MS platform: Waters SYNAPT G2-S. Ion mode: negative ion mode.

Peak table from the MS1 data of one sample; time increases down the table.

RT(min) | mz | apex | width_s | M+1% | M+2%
5.83 | 729.3948 | 2.0e2 | 3 | - | -
5.83 | 192.9281 | 1.6e2 | 3 | - | -
5.83 | 255.0501 | 1.4e2 | 3 | - | -
5.84 | 600.3158 | 3.5e2 | 2 | - | -
5.84 | 786.3649 | 3.0e2 | 3 | - | -
5.84 | 491.1337 | 2.9e2 | 9 | - | -
5.84 | 206.9731 | 2.0e2 | 4 | - | -
5.84 | 553.2925 | 1.5e2 | 2 | - | -
5.85 | 984.5112 | 3.8e2 | 3 | - | -
5.85 | 793.4150 | 3.8e2 | 1 | - | -
5.85 | 195.9118 | 3.6e2 | 11 | - | -
5.85 | 1013.1825 | 3.4e2 | 2 | - | -
5.85 | 573.2868 | 3.2e2 | 7 | - | -
5.85 | 643.3402 | 3.1e2 | 3 | - | -
5.85 | 455.0955 | 2.9e2 | 4 | - | -
5.85 | 261.1241 | 2.6e2 | 2 | - | -
5.85 | 995.9929 | 2.4e2 | 4 | - | -
5.86 | 484.0468 | 3.0e2 | 15 | - | -
5.86 | 651.3065 | 2.9e2 | 3 | - | -
5.86 | 1048.5308 | 2.8e2 | 3 | - | -
5.86 | 336.0535 | 2.5e2 | 3 | - | -
5.86 | 742.4404 | 7.4e2 | 3 | 42 | -
5.86 | 499.2480 | 3.3e2 | 3 | - | -
5.86 | 870.4989 | 3.2e2 | 2 | - | -
5.86 | 397.2203 | 2.7e2 | 12 | - | -
5.86 | 144.9593 | 1.9e2 | 6 | - | -
5.86 | 244.8884 | 1.5e2 | 3 | - | -
5.87 | 306.0755 | 5.0e2 | 2 | - | -
5.87 | 405.1422 | 4.4e2 | 3 | - | -
5.87 | 787.3955 | 3.5e2 | 2 | 72 | -
5.87 | 506.0858 | 3.5e2 | 3 | - | -
5.87 | 588.8969 | 2.7e2 | 3 | - | -
5.87 | 411.0936 | 2.4e2 | 8 | - | -
5.87 | 427.1243 | 1.7e2 | 2 | - | -
5.87 | 573.2281 | 5.3e2 | 3 | - | -
5.87 | 241.0729 | 3.5e2 | 9 | - | -
5.87 | 368.8922 | 1.9e2 | 2 | - | -
5.87 | 392.0496 | 1.7e2 | 2 | - | -
5.88 | 263.1379 | 4.8e2 | 4 | - | -
5.88 | 580.0990 | 3.3e2 | 8 | - | -
5.88 | 943.4765 | 2.6e2 | 7 | - | -
5.89 | 263.1396 | 4.3e2 | 3 | - | -
5.89 | 1019.5131 | 3.9e2 | 2 | 69 | -
5.89 | 660.2719 | 3.3e2 | 2 | - | -
5.89 | 496.1007 | 3.3e2 | 8 | - | -
5.89 | 551.9768 | 2.6e2 | 10 | - | -
5.89 | 616.2940 | 4.7e2 | 3 | - | -
5.89 | 167.9170 | 3.0e2 | 5 | - | -
5.89 | 702.0169 | 2.6e2 | 3 | - | -
5.89 | 520.0385 | 2.5e2 | 9 | - | -
5.89 | 124.0080 | 2.5e2 | 4 | - | -
5.89 | 618.0185 | 2.5e2 | 10 | - | -
5.89 | 550.0298 | 2.4e2 | 3 | - | -
5.89 | 131.0719 | 2.3e2 | 5 | - | -
5.89 | 446.0431 | 2.2e2 | 7 | - | -
5.89 | 567.0453 | 2.1e2 | 5 | - | -
5.90 | 500.0541 | 4.2e2 | 7 | - | -
5.90 | 443.2279 | 3.4e2 | 4 | - | -
5.90 | 606.0710 | 2.1e2 | 8 | - | -
5.90 | 99.9261 | 2.0e2 | 10 | - | -
5.91 | 964.0793 | 4.8e2 | 5 | - | -
5.91 | 296.0869 | 2.5e2 | 12 | - | -
5.91 | 304.0603 | 2.2e2 | 7 | - | -
5.91 | 429.1451 | 1.7e2 | 5 | - | -
5.94 | 358.0549 | 5.0e2 | 4 | - | -
5.94 | 163.0396 | 3.9e2 | 11 | - | -
5.94 | 289.8836 | 3.5e2 | 9 | - | -
5.94 | 182.9542 | 3.2e2 | 14 | - | -
5.94 | 669.3699 | 3.0e2 | 7 | - | -
5.94 | 242.9959 | 2.6e2 | 7 | - | -
5.95 | 658.3724 | 7.5e2 | 4 | - | -
5.95 | 585.2524 | 5.7e2 | 5 | - | -
5.95 | 528.8228 | 1.3e2 | 7 | - | -
5.97 | 314.0981 | 5.7e2 | 8 | - | -
5.97 | 492.0407 | 4.4e2 | 5 | - | -
5.97 | 134.8651 | 3.2e2 | 6 | - | -
5.97 | 840.0619 | 2.7e2 | 6 | - | -
5.97 | 484.1296 | 2.6e2 | 5 | - | -
5.97 | 864.0853 | 2.6e2 | 16 | - | -
5.97 | 464.0035 | 2.0e2 | 7 | - | -
5.99 | 462.0075 | 5.0e2 | 4 | - | -
5.99 | 634.0316 | 4.7e2 | 6 | - | -
5.99 | 390.0780 | 3.9e2 | 9 | - | -
5.99 | 483.9896 | 2.9e2 | 8 | - | -
5.99 | 359.1293 | 2.6e2 | 6 | - | -
6.00 | 488.0312 | 3.5e2 | 5 | - | -
6.00 | 490.0135 | 3.3e2 | 9 | - | -
6.00 | 248.9077 | 2.8e2 | 11 | - | -
6.00 | 588.0266 | 1.8e2 | 7 | - | -
6.01 | 328.9030 | 3.5e2 | 10 | - | -
6.01 | 639.1130 | 2.7e2 | 5 | - | -
6.01 | 670.2674 | 2.1e2 | 7 | - | -
6.01 | 306.0764 | 1.9e2 | 11 | - | -
6.01 | 102.9572 | 1.8e2 | 6 | - | -
6.02 | 201.0382 | 5.7e2 | 6 | - | -
6.02 | 395.1636 | 4.7e2 | 7 | - | -
6.02 | 339.8640 | 3.1e2 | 2 | - | -
6.02 | 837.0561 | 3.0e2 | 16 | - | -
6.02 | 446.9039 | 2.9e2 | 12 | - | -
6.02 | 844.0836 | 2.9e2 | 14 | - | -
